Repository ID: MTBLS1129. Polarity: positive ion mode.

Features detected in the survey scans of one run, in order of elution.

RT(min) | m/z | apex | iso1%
4.95 | 605.549 | 3.9e3 | -
4.95 | 168.024 | 3.5e3 | -
4.96 | 344.219 | 3.9e3 | -
4.97 | 137.987 | 2.5e3 | -
4.98 | 288.291 | 7.1e3 | -
4.98 | 385.308 | 6.2e3 | 22
4.98 | 245.080 | 5.5e3 | -
4.98 | 358.227 | 2.3e3 | -
4.98 | 297.875 | 2.2e3 | -
5.00 | 298.045 | 2.3e3 | -
5.01 | 229.142 | 2.7e3 | -
5.02 | 272.933 | 8.4e3 | -
5.03 | 272.257 | 7.4e3 | -
5.03 | 167.549 | 4.2e3 | -
5.03 | 790.552 | 2.4e3 | -
5.03 | 254.249 | 4.9e3 | -
5.03 | 218.974 | 2.6e3 | -
5.04 | 260.238 | 2.8e3 | -
5.05 | 257.979 | 3.0e3 | -
5.05 | 759.578 | 2.1e3 | -
5.06 | 298.045 | 2.4e3 | -
5.06 | 278.027 | 2.6e3 | -
5.07 | 257.975 | 2.9e3 | -
5.08 | 239.966 | 8.0e3 | -
5.08 | 125.088 | 2.3e3 | -
5.08 | 245.917 | 2.2e3 | -
5.09 | 761.586 | 2.9e3 | -
5.09 | 443.234 | 4.8e3 | 35
5.09 | 218.974 | 2.3e3 | -
5.09 | 261.110 | 2.2e3 | -
5.10 | 73.532 | 4.0e3 | -
5.11 | 215.158 | 6.3e3 | -
5.11 | 318.107 | 3.2e3 | -
5.11 | 249.918 | 2.1e3 | -
5.11 | 491.231 | 2.1e3 | -
5.12 | 239.969 | 7.2e3 | -
5.12 | 208.943 | 5.7e3 | -
5.12 | 298.045 | 2.5e3 | -
5.12 | 219.898 | 3.2e3 | -
5.13 | 282.907 | 3.2e3 | -
5.13 | 169.978 | 2.6e3 | -
5.14 | 236.999 | 4.1e3 | -
5.14 | 229.142 | 2.9e3 | -
5.14 | 298.040 | 2.2e3 | -
5.14 | 216.950 | 2.4e3 | -
5.16 | 214.253 | 7.3e3 | 18
5.16 | 350.988 | 4.7e3 | -
5.16 | 229.139 | 3.0e3 | -
5.16 | 218.977 | 2.3e3 | -
5.17 | 272.933 | 8.1e3 | -
5.17 | 348.990 | 4.6e3 | -
5.17 | 327.009 | 2.7e3 | -
5.17 | 348.214 | 2.6e3 | -
5.17 | 329.006 | 2.4e3 | -
5.17 | 261.110 | 2.1e3 | -
5.17 | 239.966 | 7.4e3 | -
5.17 | 329.002 | 2.5e3 | -
5.18 | 225.914 | 2.9e3 | -
5.18 | 761.581 | 2.7e3 | -
5.19 | 419.241 | 4.8e3 | 23
5.20 | 231.910 | 5.1e3 | -
5.20 | 289.104 | 2.4e3 | -
5.20 | 256.299 | 5.8e3 | -
5.20 | 288.291 | 4.1e3 | -
5.20 | 255.010 | 2.6e3 | -
5.20 | 260.925 | 2.3e3 | -
5.21 | 112.007 | 2.2e3 | -
5.21 | 218.974 | 2.3e3 | -
5.22 | 228.267 | 4.7e3 | 20
5.22 | 761.590 | 2.8e3 | -
5.23 | 126.990 | 4.1e3 | -
5.23 | 344.281 | 5.1e3 | -
5.23 | 231.907 | 5.0e3 | -
5.23 | 228.270 | 4.7e3 | -
5.23 | 344.875 | 2.7e3 | -
5.24 | 272.936 | 7.7e3 | -
5.26 | 229.139 | 3.0e3 | -
5.27 | 257.975 | 2.9e3 | -
5.27 | 217.104 | 2.6e3 | -
5.28 | 238.216 | 4.5e3 | -
5.28 | 125.083 | 2.3e3 | -
5.28 | 218.977 | 2.1e3 | -
5.29 | 229.142 | 3.3e3 | 27
5.29 | 249.918 | 2.2e3 | -
5.30 | 125.087 | 2.4e3 | -
5.30 | 282.907 | 3.5e3 | -
5.30 | 256.954 | 3.4e3 | -
5.31 | 272.936 | 7.8e3 | -
5.31 | 261.110 | 2.4e3 | -
5.32 | 237.002 | 3.7e3 | -
5.32 | 225.911 | 3.4e3 | -
5.32 | 279.092 | 6.9e3 | -
5.32 | 174.127 | 3.0e3 | -
5.33 | 147.038 | 3.2e3 | -
5.33 | 209.191 | 3.0e3 | 25
5.33 | 213.140 | 2.4e3 | 41
5.35 | 375.196 | 6.9e3 | 23
5.35 | 397.182 | 5.1e3 | -
5.35 | 231.907 | 5.1e3 | -
5.35 | 324.237 | 4.4e3 | 24
5.35 | 236.999 | 4.0e3 | -
5.35 | 168.025 | 3.9e3 | -
5.35 | 282.903 | 3.5e3 | -
5.35 | 125.083 | 2.4e3 | -
5.37 | 154.005 | 2.9e3 | -
5.39 | 239.969 | 7.9e3 | -
5.39 | 225.914 | 3.5e3 | -
5.39 | 229.142 | 2.9e3 | -
5.39 | 218.977 | 2.1e3 | -
5.39 | 703.576 | 2.1e3 | -
5.40 | 217.107 | 2.3e3 | -
5.40 | 231.910 | 4.8e3 | -
5.40 | 236.999 | 3.9e3 | -
5.40 | 184.985 | 2.1e3 | -
5.41 | 415.212 | 6.3e3 | 29
5.41 | 453.170 | 6.0e3 | 23
5.42 | 514.317 | 2.9e3 | 37
5.42 | 126.991 | 4.2e3 | -
5.44 | 362.173 | 3.5e3 | -
5.44 | 482.326 | 3.5e3 | 24
5.45 | 325.139 | 5.5e3 | 17
5.45 | 159.077 | 5.1e3 | -
5.45 | 307.129 | 4.6e3 | 17
5.45 | 521.216 | 3.0e3 | -
5.45 | 230.122 | 2.8e3 | -
5.46 | 370.356 | 2.9e3 | -
5.46 | 627.533 | 3.7e3 | -
5.47 | 147.036 | 3.2e3 | -
5.49 | 337.234 | 3.2e3 | -
5.49 | 239.966 | 8.1e3 | 18
5.49 | 370.295 | 7.8e3 | -
5.49 | 395.325 | 5.6e3 | 33
5.50 | 293.210 | 6.3e3 | 20
5.50 | 226.148 | 3.6e3 | -
5.50 | 149.082 | 2.3e3 | -
5.50 | 435.316 | 2.2e3 | -
5.50 | 279.092 | 7.2e3 | -
5.50 | 393.310 | 2.8e3 | 30
5.51 | 457.230 | 7.3e3 | 26
5.51 | 298.046 | 2.1e3 | -
5.52 | 539.208 | 7.7e3 | -
5.52 | 282.903 | 3.5e3 | -
5.52 | 268.261 | 3.0e3 | -
5.52 | 272.933 | 7.5e3 | -
5.52 | 256.954 | 3.3e3 | -
5.52 | 329.315 | 3.0e3 | 21
5.52 | 273.955 | 2.9e3 | -
5.53 | 531.265 | 4.8e3 | 30
5.54 | 154.005 | 3.0e3 | -
5.54 | 236.999 | 3.4e3 | -
5.55 | 112.979 | 1.2e4 | -
5.55 | 185.115 | 6.9e3 | -
5.55 | 260.925 | 2.2e3 | -
5.55 | 231.910 | 5.0e3 | -
5.55 | 318.298 | 4.8e3 | 20
5.55 | 255.010 | 2.3e3 | -
5.57 | 279.092 | 6.9e3 | 20
5.57 | 282.907 | 3.8e3 | -
5.57 | 459.377 | 3.6e3 | 28
5.58 | 239.969 | 7.8e3 | -
5.58 | 125.087 | 2.5e3 | -
5.58 | 459.381 | 3.3e3 | 30
5.60 | 245.917 | 2.1e3 | -
5.61 | 229.139 | 2.9e3 | -
5.61 | 217.107 | 2.6e3 | -
5.61 | 398.761 | 2.3e3 | -
5.61 | 175.133 | 5.1e3 | -
5.61 | 375.215 | 2.4e3 | -
5.61 | 261.110 | 2.2e3 | -
5.62 | 346.312 | 9.7e3 | 22
5.62 | 382.316 | 8.0e3 | 21
5.62 | 790.555 | 2.5e3 | -
5.62 | 272.936 | 7.6e3 | -
5.62 | 321.132 | 6.6e3 | 20
5.62 | 149.060 | 5.6e3 | -
5.62 | 353.079 | 3.9e3 | 19
5.62 | 468.308 | 2.2e3 | -
5.63 | 125.083 | 2.6e3 | -
5.64 | 231.910 | 5.0e3 | -
5.64 | 396.310 | 7.6e3 | 26
5.67 | 117.959 | 2.1e3 | -
5.68 | 350.255 | 4.7e3 | 28
5.68 | 184.985 | 2.5e3 | -
5.68 | 389.252 | 2.3e3 | -
5.68 | 236.999 | 3.6e3 | -
5.68 | 384.294 | 2.8e3 | 22
5.68 | 446.309 | 2.4e3 | -
5.69 | 272.936 | 7.4e3 | -
5.69 | 282.907 | 3.7e3 | -
5.70 | 316.321 | 2.7e3 | -
5.71 | 241.178 | 3.1e3 | -
5.71 | 219.896 | 2.5e3 | -
5.71 | 437.197 | 2.8e3 | -
5.72 | 261.110 | 2.1e3 | -
5.72 | 184.989 | 2.6e3 | -
5.72 | 255.010 | 2.4e3 | -
5.73 | 239.966 | 7.5e3 | -
5.73 | 282.903 | 3.5e3 | -
5.73 | 256.958 | 3.0e3 | -
5.73 | 217.107 | 2.5e3 | -
5.74 | 289.143 | 1.2e4 | 14
5.74 | 300.292 | 4.2e3 | 24
5.74 | 217.104 | 3.0e3 | -
5.75 | 239.969 | 7.5e3 | -
5.76 | 279.092 | 6.6e3 | 21
5.76 | 416.340 | 3.2e3 | 30
5.77 | 606.553 | 2.2e3 | -
5.78 | 257.979 | 2.7e3 | -
5.79 | 239.966 | 7.7e3 | 20
5.79 | 242.285 | 5.5e3 | -
5.80 | 279.096 | 6.9e3 | -
5.80 | 494.323 | 5.9e3 | 21
5.80 | 478.292 | 2.5e3 | -
5.82 | 61.008 | 6.7e3 | -
5.82 | 229.142 | 3.1e3 | -
5.83 | 255.193 | 8.5e3 | -
5.83 | 258.281 | 8.0e3 | 19
5.84 | 300.220 | 3.4e3 | -
5.84 | 414.756 | 2.3e3 | -
5.85 | 231.910 | 4.4e3 | -
5.85 | 282.907 | 3.6e3 | -
5.85 | 217.107 | 2.7e3 | -
5.85 | 321.263 | 9.3e3 | 17
5.85 | 279.096 | 6.3e3 | -
5.86 | 527.131 | 1.1e4 | 25
5.86 | 302.214 | 5.6e3 | -
5.86 | 256.299 | 4.3e3 | -
5.86 | 325.197 | 3.6e3 | 19
5.86 | 237.002 | 3.2e3 | -
5.86 | 790.552 | 2.6e3 | -
5.87 | 245.917 | 2.0e3 | -
5.88 | 526.288 | 6.5e3 | -
5.88 | 239.969 | 7.2e3 | -
5.88 | 526.295 | 6.1e3 | 26
5.89 | 217.104 | 2.7e3 | -
5.90 | 524.271 | 3.1e3 | -
5.90 | 361.272 | 8.0e3 | 32
5.90 | 497.197 | 4.2e3 | 30
5.90 | 540.238 | 3.3e3 | 29
5.90 | 479.187 | 2.6e3 | 30
5.91 | 520.340 | 8.2e3 | 26
5.91 | 270.625 | 3.8e3 | -
5.91 | 279.647 | 2.6e3 | -
5.91 | 255.010 | 2.1e3 | -
5.91 | 343.333 | 2.7e3 | -
5.92 | 544.340 | 7.2e3 | 29
5.93 | 291.196 | 6.2e3 | 20
5.93 | 165.046 | 4.4e3 | -
5.93 | 291.650 | 3.0e3 | -
5.94 | 442.355 | 3.8e3 | 31
5.94 | 261.110 | 2.1e3 | -
5.94 | 627.541 | 2.9e3 | -
5.94 | 437.194 | 2.6e3 | -
5.95 | 231.910 | 4.4e3 | -
5.95 | 257.975 | 2.4e3 | -
5.95 | 239.966 | 7.9e3 | -
5.96 | 482.325 | 2.6e3 | 34
5.96 | 400.272 | 2.5e3 | -
5.96 | 478.326 | 2.3e3 | -
5.96 | 526.293 | 9.6e3 | 29
5.96 | 237.002 | 3.3e3 | -
5.97 | 257.979 | 2.3e3 | -
5.98 | 272.936 | 6.8e3 | -
5.98 | 302.215 | 6.3e3 | -
5.99 | 568.342 | 3.3e3 | 37
5.99 | 782.563 | 2.1e3 | -
5.99 | 478.290 | 1.0e4 | -
5.99 | 497.197 | 4.8e3 | 18
5.99 | 270.625 | 4.4e3 | 37
5.99 | 524.276 | 4.2e3 | -
5.99 | 479.300 | 2.5e3 | 31
6.00 | 479.185 | 4.8e3 | 23
6.00 | 325.322 | 3.5e3 | -
6.00 | 540.237 | 3.0e3 | -
6.01 | 318.880 | 1.0e4 | -
6.01 | 101.951 | 9.2e3 | -
6.01 | 316.052 | 7.1e3 | -
6.01 | 273.956 | 5.7e3 | -
6.01 | 100.113 | 4.4e3 | -
6.01 | 319.197 | 4.4e3 | -
6.01 | 77.038 | 2.3e3 | -
6.02 | 542.321 | 6.0e3 | 26
6.02 | 604.290 | 3.8e3 | 33
6.02 | 327.077 | 3.6e3 | -
6.02 | 292.147 | 3.3e3 | 24
6.02 | 321.622 | 2.6e3 | -
6.03 | 239.966 | 7.1e3 | -
6.03 | 217.104 | 3.0e3 | -
6.03 | 790.555 | 2.9e3 | -
6.04 | 229.139 | 3.5e3 | -
6.04 | 528.307 | 2.1e3 | -
6.05 | 147.035 | 3.0e3 | -
6.05 | 215.927 | 2.1e3 | -
6.06 | 239.969 | 6.8e3 | -
6.06 | 165.044 | 3.8e3 | -
6.07 | 289.153 | 2.7e3 | -
6.08 | 231.907 | 4.6e3 | -
6.08 | 217.101 | 3.0e3 | -
6.10 | 448.339 | 3.2e3 | -
6.11 | 386.325 | 2.3e3 | 40
6.12 | 235.169 | 3.6e3 | -
6.12 | 573.172 | 3.0e3 | 39
6.13 | 332.328 | 5.2e3 | -
6.13 | 125.083 | 3.5e3 | -
6.13 | 528.307 | 3.0e3 | 35
6.14 | 365.133 | 3.8e3 | 23
6.14 | 167.551 | 3.5e3 | -
6.14 | 239.969 | 6.5e3 | -
6.14 | 454.289 | 4.3e3 | 28
6.14 | 313.273 | 3.7e3 | 23
6.15 | 454.295 | 4.3e3 | -
6.15 | 125.086 | 3.7e3 | -
6.15 | 165.986 | 3.5e3 | -
6.15 | 412.776 | 2.3e3 | 42
6.16 | 462.297 | 1.2e4 | 23
6.17 | 279.233 | 7.3e3 | 19
6.17 | 518.321 | 7.2e3 | 26
6.17 | 309.621 | 3.0e3 | -
6.17 | 104.107 | 1.1e4 | 7
6.17 | 239.966 | 7.0e3 | -
6.17 | 279.229 | 6.7e3 | 21
6.17 | 370.356 | 5.3e3 | -
6.17 | 229.142 | 3.6e3 | -
6.18 | 452.319 | 3.2e3 | 29
6.18 | 291.231 | 3.4e3 | 23
6.18 | 532.386 | 2.3e3 | -
6.18 | 278.027 | 2.2e3 | -
6.20 | 257.975 | 2.5e3 | -
6.20 | 126.989 | 3.9e3 | -
6.21 | 229.139 | 3.7e3 | -
6.21 | 147.035 | 3.0e3 | -
6.22 | 480.307 | 1.0e4 | 24
6.22 | 272.933 | 7.4e3 | -
6.22 | 339.288 | 7.2e3 | 26
6.22 | 413.271 | 2.7e3 | -
6.22 | 282.903 | 3.3e3 | -
6.23 | 359.243 | 2.1e3 | -
6.23 | 356.350 | 2.0e3 | -
6.24 | 215.092 | 4.8e3 | -
6.24 | 259.631 | 2.3e3 | -
6.24 | 125.082 | 3.7e3 | -
6.24 | 801.491 | 2.2e3 | 46
6.24 | 303.231 | 2.1e3 | -
6.25 | 796.537 | 1.1e4 | 36
6.25 | 167.549 | 3.4e3 | -
6.25 | 412.776 | 2.5e3 | -
6.25 | 216.950 | 2.2e3 | -
6.26 | 292.655 | 2.2e3 | 34
6.26 | 546.353 | 6.2e3 | -
6.27 | 757.467 | 1.2e4 | -
6.27 | 316.231 | 1.0e4 | 17
6.27 | 336.307 | 4.4e3 | -
6.27 | 291.252 | 1.1e4 | 16
6.27 | 270.212 | 6.4e3 | -
6.27 | 329.210 | 3.0e3 | -
6.28 | 358.263 | 8.4e3 | -
6.28 | 492.242 | 6.8e3 | -
6.28 | 380.334 | 3.8e3 | -
6.28 | 401.287 | 3.6e3 | 24
6.28 | 255.628 | 2.9e3 | -
6.28 | 352.307 | 2.9e3 | 21
6.28 | 246.623 | 1.1e4 | 26
6.28 | 476.275 | 9.8e3 | 21
6.28 | 436.281 | 8.5e3 | -
6.28 | 449.198 | 5.0e3 | -
6.28 | 691.463 | 3.5e3 | -
6.28 | 375.203 | 2.1e3 | -
6.29 | 492.236 | 6.2e3 | -
6.29 | 729.419 | 2.8e3 | 39
6.29 | 692.486 | 2.6e3 | -
6.29 | 450.353 | 2.6e3 | -
6.30 | 647.435 | 7.7e3 | -
6.30 | 685.390 | 4.7e3 | 34
6.30 | 664.724 | 4.0e3 | -
6.30 | 343.196 | 3.3e3 | 38
6.30 | 494.290 | 3.2e3 | 64
6.31 | 301.635 | 7.1e3 | 44
6.31 | 526.298 | 2.4e3 | -
6.31 | 665.255 | 2.3e3 | 37
6.31 | 586.305 | 2.2e3 | -
6.31 | 597.281 | 1.1e4 | 28
6.31 | 534.293 | 8.0e3 | 29
6.31 | 459.245 | 6.6e3 | -
6.31 | 641.364 | 6.1e3 | 34
6.31 | 239.966 | 5.9e3 | -
6.31 | 564.314 | 5.5e3 | 40
6.31 | 370.352 | 4.5e3 | -
6.31 | 603.291 | 4.4e3 | 22
6.31 | 177.956 | 4.0e3 | -
6.31 | 318.118 | 3.8e3 | -
6.31 | 318.617 | 3.7e3 | -
6.31 | 269.643 | 3.4e3 | -
6.31 | 496.859 | 2.8e3 | -
6.32 | 603.409 | 1.1e4 | -
6.32 | 620.690 | 1.0e4 | -
6.32 | 480.307 | 8.4e3 | -
6.32 | 280.170 | 4.6e3 | -
6.32 | 289.177 | 3.9e3 | 46
6.32 | 648.454 | 3.9e3 | 32
6.32 | 259.658 | 2.8e3 | -
